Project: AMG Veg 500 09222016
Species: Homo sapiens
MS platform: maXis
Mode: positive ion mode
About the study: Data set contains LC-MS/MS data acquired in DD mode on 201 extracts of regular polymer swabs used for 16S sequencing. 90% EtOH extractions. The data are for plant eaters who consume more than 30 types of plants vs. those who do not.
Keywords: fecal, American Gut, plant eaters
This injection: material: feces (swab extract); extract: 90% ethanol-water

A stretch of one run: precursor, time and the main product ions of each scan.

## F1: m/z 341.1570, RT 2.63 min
81.0674, 13; 83.0604, 7; 87.0426, 9; 112.1219, 7; 128.0584, 11
161.0972, 11; 170.9569, 9; 181.1196, 8; 207.1346, 9; 208.1709, 7
249.1026, 7; 271.1338, 10; 279.1169, 7; 281.1364, 28; 281.1934, 8
287.0971, 7; 339.1774, 9; 341.1580, 100

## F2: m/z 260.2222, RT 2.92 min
88.0777, 14; 89.0578, 8; 123.1188, 8; 133.0988, 9; 143.0835, 12
174.9743, 6; 184.1324, 7; 196.9124, 7; 214.1885, 9; 214.2325, 8
260.2227, 100

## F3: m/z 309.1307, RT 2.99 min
79.0557, 5; 107.0812, 4; 125.0971, 4; 126.0927, 4; 128.1711, 5
129.0710, 4; 151.0725, 4; 172.9601, 3; 189.1654, 4; 191.1044, 3
194.1241, 5; 209.0825, 4; 228.1330, 3; 231.0937, 4; 249.1044, 10
291.1909, 4; 305.1095, 5; 309.1320, 100

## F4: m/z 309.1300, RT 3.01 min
86.0312, 9; 123.1148, 6; 125.0980, 15; 126.0780, 7; 145.1025, 7
150.9639, 6; 167.1454, 16; 191.1438, 7; 207.0981, 7; 221.1605, 6
227.1259, 12; 234.0969, 8; 245.0798, 6; 249.1028, 7; 251.1263, 13
263.2063, 8; 307.1554, 10; 309.1272, 100

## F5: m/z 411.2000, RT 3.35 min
79.0532, 3; 81.0706, 3; 91.0534, 3; 93.0701, 3; 107.0843, 3
121.0977, 3; 143.0865, 3; 149.1289, 4; 163.1481, 3; 173.1327, 6
213.1586, 5; 231.1774, 3; 291.1519, 7; 349.1988, 15; 351.1766, 15
405.1611, 3; 409.2186, 71; 411.2005, 100

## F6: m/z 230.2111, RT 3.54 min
184.2126, 2; 202.2164, 32; 203.2244, 7; 212.2003, 12; 213.2122, 4
230.2121, 100

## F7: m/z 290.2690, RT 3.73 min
83.0860, 2; 85.0611, 2; 88.0763, 7; 97.1037, 2; 110.1070, 2
118.0860, 5; 121.1036, 1; 122.0785, 1; 126.0467, 2; 157.9595, 2
161.1352, 2; 183.1092, 1; 193.1855, 1; 242.2471, 26; 243.2521, 5
270.1375, 2; 280.0531, 1; 290.2697, 100

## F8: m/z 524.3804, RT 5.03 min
89.0587, 5; 103.0380, 6; 117.0879, 3; 133.0850, 3; 143.1113, 2
227.2050, 2; 255.2311, 100; 256.2343, 17; 319.1343, 4; 471.3262, 4
521.3458, 4

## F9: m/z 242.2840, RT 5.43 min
85.1001, 4; 242.2836, 100

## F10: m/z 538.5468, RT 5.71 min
89.0788, 2; 133.1135, 3; 283.3238, 100; 284.3269, 17; 311.3611, 4
521.5189, 4

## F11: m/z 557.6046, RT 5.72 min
89.0968, 1; 93.1094, 1; 115.1239, 1; 177.1853, 1; 261.2449, 1
275.2263, 2; 287.2800, 1; 291.3595, 1; 319.2733, 7; 348.4109, 1
485.5137, 1; 499.5743, 3; 500.5819, 1; 513.5585, 2; 554.5872, 2
555.1113, 1; 555.5746, 1; 557.6047, 100

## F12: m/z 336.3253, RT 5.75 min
150.1235, 15; 152.1396, 6; 164.1426, 3; 194.1223, 7; 195.1306, 16
196.1294, 2; 224.1758, 74; 225.1807, 11; 336.3243, 100

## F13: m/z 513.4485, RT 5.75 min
87.0620, 1; 89.0790, 2; 231.1317, 1; 267.3169, 1; 275.1684, 11
276.1700, 1; 311.3597, 8; 312.3615, 2; 455.4287, 3; 513.4493, 100

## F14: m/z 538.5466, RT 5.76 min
89.0772, 3; 103.0627, 3; 133.1117, 5; 255.2846, 2; 283.3233, 100
284.3256, 14; 311.3609, 21; 312.3637, 2; 535.4396, 4; 536.4399, 2

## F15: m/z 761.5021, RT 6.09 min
133.1017, 1; 171.1365, 1; 175.1440, 1; 311.2912, 3; 312.2985, 1
319.1351, 1; 419.2177, 1; 451.2154, 2; 464.2724, 1; 477.2314, 1
495.2379, 1; 533.2867, 1; 589.3495, 1; 703.4954, 2; 704.4926, 1
757.5582, 1; 759.4856, 15; 761.5012, 100

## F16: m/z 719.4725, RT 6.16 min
171.1377, 12; 227.2015, 11; 311.2957, 2; 717.4764, 100; 719.4725, 63

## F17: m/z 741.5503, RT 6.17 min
89.0588, 3; 103.0382, 2; 133.0847, 8; 171.1383, 32; 177.1122, 6
227.2009, 31; 228.2053, 6; 311.2930, 100; 312.2968, 18; 313.2999, 2
369.2989, 4; 501.3973, 2; 681.5168, 9; 682.5146, 5; 741.5548, 7

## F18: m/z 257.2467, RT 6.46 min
81.0684, 7; 83.0790, 8; 85.1005, 19; 86.1014, 8; 89.0599, 12
95.0809, 17; 97.1014, 11; 103.0750, 11; 111.0796, 12; 117.0958, 7
135.1031, 8; 139.0505, 8; 139.1110, 9; 149.1313, 15; 177.1597, 8
181.1585, 15; 214.2112, 9; 257.2483, 100

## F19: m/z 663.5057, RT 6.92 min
171.1370, 6; 199.1691, 100; 200.1730, 11; 227.2005, 99; 228.2041, 14
255.2316, 6

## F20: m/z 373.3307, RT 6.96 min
86.1075, 4; 89.0609, 3; 95.0851, 5; 97.0984, 8; 107.0728, 3
109.0992, 5; 111.1156, 5; 123.1168, 4; 151.1437, 3; 165.1625, 3
227.1967, 3; 267.2660, 12; 268.2672, 3; 280.8882, 3; 311.2374, 4
311.2959, 100; 312.3008, 14; 371.3323, 4

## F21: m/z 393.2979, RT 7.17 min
113.1340, 3; 121.0260, 3; 149.0224, 99; 150.0248, 8; 167.0337, 15
168.0374, 3; 231.2089, 2; 393.2984, 100

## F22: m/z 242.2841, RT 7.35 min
85.0984, 13; 112.1182, 8; 242.2845, 100

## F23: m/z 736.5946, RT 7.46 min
115.1096, 1; 117.0907, 5; 143.1049, 2; 157.1161, 1; 171.1365, 1
172.1431, 1; 173.1539, 2; 175.1304, 1; 199.1640, 1; 227.2018, 26
228.2013, 4; 255.2286, 2; 283.2605, 1; 311.2945, 3; 367.3543, 2
368.3603, 1; 733.4950, 2; 736.5934, 100

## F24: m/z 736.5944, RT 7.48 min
109.1014, 1; 115.1110, 1; 117.0918, 4; 143.1041, 4; 171.1331, 1
173.1544, 1; 175.1336, 3; 199.1688, 3; 227.2002, 28; 228.2011, 3
255.2274, 4; 256.2349, 1; 283.2711, 2; 311.2940, 3; 312.3011, 2
733.4818, 3; 734.5150, 1; 736.5934, 100

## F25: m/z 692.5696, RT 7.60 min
95.0841, 1; 97.1001, 1; 117.0900, 2; 135.1169, 1; 143.1012, 1
171.1386, 2; 227.2003, 30; 228.2009, 10; 247.2462, 1; 256.2296, 1
283.2625, 3; 300.2662, 1; 311.2970, 5; 348.3001, 1; 414.2970, 6
689.4750, 3; 689.9546, 1; 692.5663, 100

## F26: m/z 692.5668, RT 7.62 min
131.0766, 2; 133.0982, 1; 143.1090, 4; 171.1376, 3; 175.1467, 2
199.1663, 2; 203.1762, 2; 227.2000, 29; 228.2042, 5; 255.2272, 3
283.2591, 3; 311.2957, 6; 393.3730, 2; 399.3988, 2; 414.3031, 9
415.3045, 1; 689.4799, 4; 692.5687, 100

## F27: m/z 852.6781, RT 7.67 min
95.0835, 1; 117.0896, 1; 171.1369, 34; 172.1414, 5; 199.1692, 2
215.1638, 1; 227.2001, 29; 228.2025, 3; 246.9256, 1; 255.2321, 23
256.2336, 3; 283.2615, 2; 303.2130, 1; 311.2942, 31; 312.2983, 5
807.9910, 2; 850.5598, 1; 852.6783, 100

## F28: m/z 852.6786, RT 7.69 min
127.1504, 1; 133.0853, 1; 149.0217, 1; 171.1361, 7; 172.1420, 2
199.1699, 2; 227.2001, 21; 228.2004, 2; 255.2321, 19; 256.2355, 3
311.2967, 6; 312.2912, 1; 359.2794, 1; 553.5016, 1; 808.0023, 2
809.0061, 1; 848.5858, 1; 852.6782, 100

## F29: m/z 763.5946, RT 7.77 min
227.2004, 100; 228.2037, 13; 255.2320, 92; 256.2355, 15

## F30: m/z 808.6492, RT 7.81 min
101.0985, 1; 171.1373, 9; 172.1398, 1; 227.1992, 17; 228.2039, 2
255.2321, 16; 256.2334, 2; 260.1596, 1; 283.2590, 1; 303.2168, 1
311.2950, 9; 312.2993, 2; 333.2556, 1; 334.1613, 1; 352.1751, 1
387.3157, 1; 752.5727, 1; 808.6507, 100

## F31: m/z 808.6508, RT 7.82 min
171.1367, 2; 199.1702, 2; 227.1998, 14; 228.2020, 2; 255.2318, 17
256.2330, 2; 283.2618, 1; 288.1620, 1; 301.1365, 1; 309.2755, 1
311.2933, 2; 312.2959, 1; 352.1803, 1; 804.5537, 1; 805.5574, 1
808.6502, 100

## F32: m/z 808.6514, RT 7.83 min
171.1371, 1; 199.1400, 1; 199.1701, 3; 200.1749, 1; 227.2009, 18
228.2043, 3; 255.2320, 15; 256.2362, 3; 283.2623, 2; 284.2712, 1
306.1745, 1; 309.2849, 1; 311.2933, 1; 763.5823, 1; 804.5438, 1
805.5634, 1; 806.6465, 1; 808.6505, 100

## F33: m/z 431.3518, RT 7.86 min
85.1005, 2; 98.9839, 100; 116.9931, 13; 123.1148, 3; 137.0587, 3
151.0753, 4; 165.0526, 2; 165.0905, 4; 167.0699, 16; 168.0718, 2
207.1040, 4; 221.1159, 2; 413.3371, 3; 429.3738, 3; 431.3537, 22

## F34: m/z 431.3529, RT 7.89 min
98.9841, 100; 116.9929, 9; 137.0599, 5; 151.0739, 7; 165.0546, 5
165.0917, 5; 167.0692, 22; 168.0690, 2; 191.0704, 2; 193.0871, 4
207.1014, 3; 413.3472, 3; 431.3508, 27

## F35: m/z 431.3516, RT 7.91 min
80.9713, 3; 95.0851, 5; 98.9838, 100; 111.1183, 4; 115.0746, 3
116.9948, 11; 137.0579, 5; 152.0810, 4; 165.0580, 5; 166.0567, 4
167.0701, 15; 191.1055, 3; 207.1011, 7; 217.1211, 6; 221.1159, 7
317.2613, 3; 413.3448, 5; 431.3510, 37

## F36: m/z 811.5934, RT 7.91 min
107.0851, 1; 117.0922, 1; 163.0740, 1; 171.1360, 1; 199.1701, 8
200.1737, 3; 227.1979, 1; 255.2283, 2; 256.2465, 2; 264.2686, 2
309.2766, 8; 310.2819, 4; 311.2942, 2; 807.6390, 5; 808.5455, 2
808.6494, 13; 809.6486, 43; 811.5907, 100

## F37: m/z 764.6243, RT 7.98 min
81.0686, 1; 183.1728, 1; 199.1691, 3; 212.2144, 1; 227.1618, 1
227.1998, 17; 228.2053, 2; 251.1933, 1; 255.2321, 18; 256.2328, 2
281.2423, 1; 283.2582, 1; 309.2764, 3; 311.2990, 2; 387.3073, 1
553.4478, 1; 762.6260, 1; 764.6241, 100

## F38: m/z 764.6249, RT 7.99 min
99.0838, 2; 137.1307, 2; 195.1098, 1; 199.1695, 25; 200.1694, 3
227.2034, 14; 228.2044, 2; 229.2169, 1; 255.2305, 10; 256.2306, 4
283.2592, 5; 284.2638, 2; 309.2784, 7; 421.3984, 2; 753.0751, 1
762.5331, 2; 762.6115, 7; 764.6240, 100

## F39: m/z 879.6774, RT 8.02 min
227.2004, 76; 228.2037, 11; 255.2316, 100; 256.2348, 16; 283.2629, 74
284.2663, 14

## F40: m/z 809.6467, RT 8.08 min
283.2633, 4; 284.2672, 2; 285.2735, 1; 311.2914, 3; 312.2974, 3
805.6888, 1; 806.6934, 1; 809.6466, 100

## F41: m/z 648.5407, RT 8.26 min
199.1706, 3; 227.2006, 100; 228.2038, 15; 255.2318, 95; 256.2338, 15
283.2669, 3; 425.2867, 3; 648.5391, 14

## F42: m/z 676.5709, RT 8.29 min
117.0899, 2; 165.0888, 3; 173.1271, 2; 176.0447, 2; 199.1713, 2
213.1458, 2; 227.1990, 9; 255.2305, 14; 256.2368, 7; 262.2559, 2
280.2629, 3; 311.3011, 4; 353.2987, 2; 355.2608, 4; 396.4290, 2
673.5186, 2; 674.5792, 2; 676.5711, 100

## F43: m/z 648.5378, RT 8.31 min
85.0995, 3; 95.0833, 2; 147.1189, 2; 159.1277, 3; 171.1368, 3
199.1686, 18; 227.1992, 100; 228.2052, 14; 255.2309, 94; 256.2358, 8
283.2601, 27; 284.2654, 4; 309.2789, 5; 367.1099, 3; 425.2973, 5
631.5252, 3; 632.6686, 3; 648.5407, 17

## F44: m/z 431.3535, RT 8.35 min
98.9837, 100; 109.1026, 7; 111.1194, 7; 116.9943, 12; 137.0583, 8
151.0739, 19; 165.0896, 60; 166.0951, 7; 167.0709, 43; 168.0698, 6
177.0920, 10; 189.0921, 10; 189.1283, 7; 193.0860, 8; 205.1198, 10
206.1227, 7; 429.3696, 45; 431.3485, 59

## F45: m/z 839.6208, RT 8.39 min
95.0849, 1; 152.1007, 1; 227.2008, 12; 228.2036, 2; 282.2809, 1
283.2640, 2; 309.2784, 7; 310.2842, 3; 311.3068, 1; 338.2695, 1
482.4807, 1; 557.3695, 2; 639.4294, 1; 835.6658, 6; 836.5867, 1
836.6780, 6; 837.6868, 3; 839.6225, 100

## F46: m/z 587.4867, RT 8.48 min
85.1005, 2; 171.1378, 4; 199.1716, 18; 227.1991, 100; 228.2011, 18
247.2363, 2; 255.1903, 2; 255.2316, 91; 256.2345, 21; 281.2904, 3
283.2608, 15; 284.2670, 3; 311.2955, 2

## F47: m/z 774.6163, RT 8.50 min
227.1999, 100; 228.2034, 15; 309.2781, 77; 310.2822, 15; 770.5837, 25
771.5866, 15; 772.5880, 3

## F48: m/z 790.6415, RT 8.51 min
95.0836, 3; 121.1044, 2; 184.0760, 3; 214.1237, 2; 227.2009, 100
228.2033, 13; 255.2318, 3; 283.2669, 9; 309.2802, 63; 310.2800, 24
311.2926, 13; 773.6097, 3; 787.3976, 2; 790.6412, 49

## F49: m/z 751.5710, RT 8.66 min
227.1993, 2; 228.2096, 1; 309.2785, 1; 310.2792, 1; 311.2899, 1
469.3192, 1; 747.6180, 1; 748.6242, 2; 749.6401, 1; 751.5693, 100

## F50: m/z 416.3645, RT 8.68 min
85.0993, 2; 95.0856, 5; 121.0625, 2; 122.0703, 3; 123.0796, 11
135.0808, 4; 137.0601, 3; 150.0664, 18; 151.0749, 100; 152.0788, 12
161.0556, 2; 163.0774, 4; 165.0891, 3; 177.0906, 11; 191.1051, 25
192.1101, 6; 205.1225, 7; 416.3649, 81

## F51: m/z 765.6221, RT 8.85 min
283.2649, 1; 284.2642, 1; 311.2928, 1; 312.3010, 1; 765.6222, 100

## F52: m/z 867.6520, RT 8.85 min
255.2319, 8; 256.2334, 6; 283.2681, 3; 309.2785, 4; 310.2757, 2
311.2896, 4; 433.2376, 2; 459.2215, 2; 460.2269, 4; 533.2617, 6
534.2505, 3; 592.2624, 4; 593.2726, 9; 594.2856, 4; 863.6958, 3
864.7114, 14; 865.7216, 7; 867.6528, 100

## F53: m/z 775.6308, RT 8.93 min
227.2005, 69; 228.2053, 7; 255.2316, 100; 256.2352, 14; 257.2371, 2
283.2632, 92; 284.2652, 21; 285.2691, 2; 311.2942, 67; 312.2980, 11

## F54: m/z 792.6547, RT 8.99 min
87.0429, 3; 219.1730, 5; 227.2005, 96; 228.2026, 7; 255.2306, 34
256.2313, 5; 283.2642, 45; 284.2650, 8; 306.1982, 6; 311.2943, 100
312.2992, 21; 511.3475, 5; 512.3683, 6; 513.3523, 4; 776.6352, 4
789.5718, 7; 790.5879, 5; 792.6578, 56

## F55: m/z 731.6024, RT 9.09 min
227.1997, 89; 228.2047, 12; 255.2316, 100; 256.2360, 23; 257.2348, 3
283.2633, 88; 284.2659, 21; 285.2717, 2; 311.2953, 76; 312.2982, 14

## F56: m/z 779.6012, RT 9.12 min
227.1991, 3; 228.2056, 1; 255.2318, 3; 256.2365, 3; 283.2654, 2
284.2662, 1; 309.2740, 2; 310.2831, 2; 311.2992, 5; 312.2991, 2
497.3558, 1; 775.6497, 1; 775.6902, 1; 776.6617, 36; 777.6660, 20
779.6025, 100

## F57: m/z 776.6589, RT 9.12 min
81.0728, 2; 97.1005, 2; 202.0779, 2; 227.2021, 6; 255.2312, 35
257.2420, 2; 283.2663, 3; 284.2629, 2; 309.2766, 28; 310.2797, 4
311.2910, 15; 551.4028, 2; 569.3595, 3; 693.9944, 4; 768.4045, 2
773.5492, 4; 774.6574, 5; 776.6609, 100

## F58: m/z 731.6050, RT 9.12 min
227.1996, 91; 228.2058, 12; 255.2311, 50; 256.2371, 8; 283.2632, 55
284.2669, 7; 311.2941, 100; 312.2951, 18; 313.3002, 4

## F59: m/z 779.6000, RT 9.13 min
165.0876, 1; 227.1991, 2; 228.2036, 1; 255.2332, 2; 283.2657, 2
305.1292, 1; 307.2626, 1; 310.2828, 1; 311.2990, 3; 312.2950, 1
327.0859, 1; 495.2643, 1; 498.3436, 1; 664.4393, 1; 775.6584, 1
776.6606, 26; 777.6620, 12; 779.6013, 100

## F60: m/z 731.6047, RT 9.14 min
93.0719, 4; 165.0916, 3; 166.8849, 3; 167.0715, 3; 209.1431, 3
227.2014, 78; 228.2027, 11; 255.2317, 37; 256.2353, 6; 283.2627, 49
284.2672, 11; 311.2936, 100; 312.3000, 22; 663.4619, 3; 687.4330, 4
687.4738, 4; 688.4705, 3; 729.4918, 3

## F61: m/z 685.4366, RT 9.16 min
95.0844, 2; 224.1895, 1; 255.2407, 2; 311.2932, 4; 327.0804, 2
328.0792, 2; 377.2174, 1; 383.1359, 1; 441.2108, 2; 496.2701, 4
531.6004, 1; 609.3917, 2; 664.4774, 2; 665.4581, 2; 666.4649, 3
672.7605, 1; 682.5459, 1; 685.4375, 100

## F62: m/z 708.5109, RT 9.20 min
147.1155, 3; 251.0457, 7; 327.0770, 16; 328.0832, 4; 383.1391, 11
384.1437, 2; 439.2029, 22; 440.2062, 5; 495.2656, 41; 496.2715, 10
551.3281, 11; 552.3248, 5; 607.3892, 19; 608.3892, 7; 663.4532, 100
664.4547, 38; 665.4570, 9; 708.5091, 14

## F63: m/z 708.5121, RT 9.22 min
251.0479, 14; 252.0523, 5; 327.0776, 34; 328.0793, 6; 383.1396, 16
439.2036, 42; 440.2070, 11; 495.2662, 91; 496.2694, 33; 497.2796, 6
551.3248, 31; 552.3301, 10; 607.3887, 24; 608.3903, 8; 663.4530, 100
664.4582, 43; 665.4583, 10; 708.5105, 19

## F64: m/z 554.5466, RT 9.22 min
81.0726, 7; 111.1165, 6; 256.2647, 7; 266.2835, 11; 268.2612, 12
270.2768, 15; 280.2994, 12; 284.2952, 16; 285.3083, 7; 298.3081, 13
302.3102, 11; 534.5215, 24; 535.5235, 9; 536.5378, 100; 537.5422, 26
538.5499, 9; 552.5319, 17; 554.5530, 44

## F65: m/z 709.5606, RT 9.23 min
251.0467, 1; 255.2284, 1; 327.0817, 4; 383.1386, 1; 439.2031, 4
440.2075, 1; 453.3149, 1; 495.2656, 8; 496.2706, 2; 497.2740, 1
551.3270, 2; 552.3277, 1; 607.3969, 2; 608.3910, 1; 663.4574, 18
664.4606, 6; 665.4609, 2; 709.5598, 100

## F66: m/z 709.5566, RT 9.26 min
255.2260, 1; 309.2797, 1; 663.4484, 1; 664.4525, 1; 707.4489, 1
709.5564, 100

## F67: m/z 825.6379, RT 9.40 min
87.0416, 1; 283.2623, 2; 284.2662, 2; 285.2671, 1; 503.2536, 1
569.4095, 1; 821.6984, 1; 822.6981, 1; 825.6409, 100

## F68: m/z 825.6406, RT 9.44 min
255.2290, 1; 283.2622, 3; 284.2663, 2; 821.6887, 2; 822.6915, 1
825.6421, 100

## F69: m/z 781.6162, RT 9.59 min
283.2608, 1; 284.2636, 1; 429.2903, 1; 762.5031, 1; 779.4218, 1
781.6175, 100

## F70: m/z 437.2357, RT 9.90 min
98.9876, 8; 116.9932, 9; 387.3964, 7; 418.2409, 5; 437.2378, 100

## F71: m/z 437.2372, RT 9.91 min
98.9837, 12; 142.0647, 4; 434.3218, 4; 437.2353, 100

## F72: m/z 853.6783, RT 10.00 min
107.8460, 1; 139.0995, 1; 283.2642, 3; 284.2678, 2; 304.1389, 1
311.2918, 1; 312.2954, 2; 313.2933, 1; 336.9650, 1; 597.4498, 1
675.9764, 1; 807.9979, 1; 846.4138, 1; 849.7349, 2; 850.7073, 1
850.7642, 1; 851.5145, 1; 853.6771, 100

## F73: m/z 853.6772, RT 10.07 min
283.2640, 2; 284.2650, 2; 311.2964, 2; 312.2981, 1; 313.3025, 1
569.4080, 1; 808.0080, 1; 849.7261, 3; 850.7274, 1; 851.7319, 1
853.6788, 100

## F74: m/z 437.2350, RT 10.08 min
80.9759, 8; 98.9837, 100; 107.0480, 6; 116.9980, 12; 167.0711, 4
207.0910, 7; 233.1645, 6; 435.2273, 7; 437.2326, 45
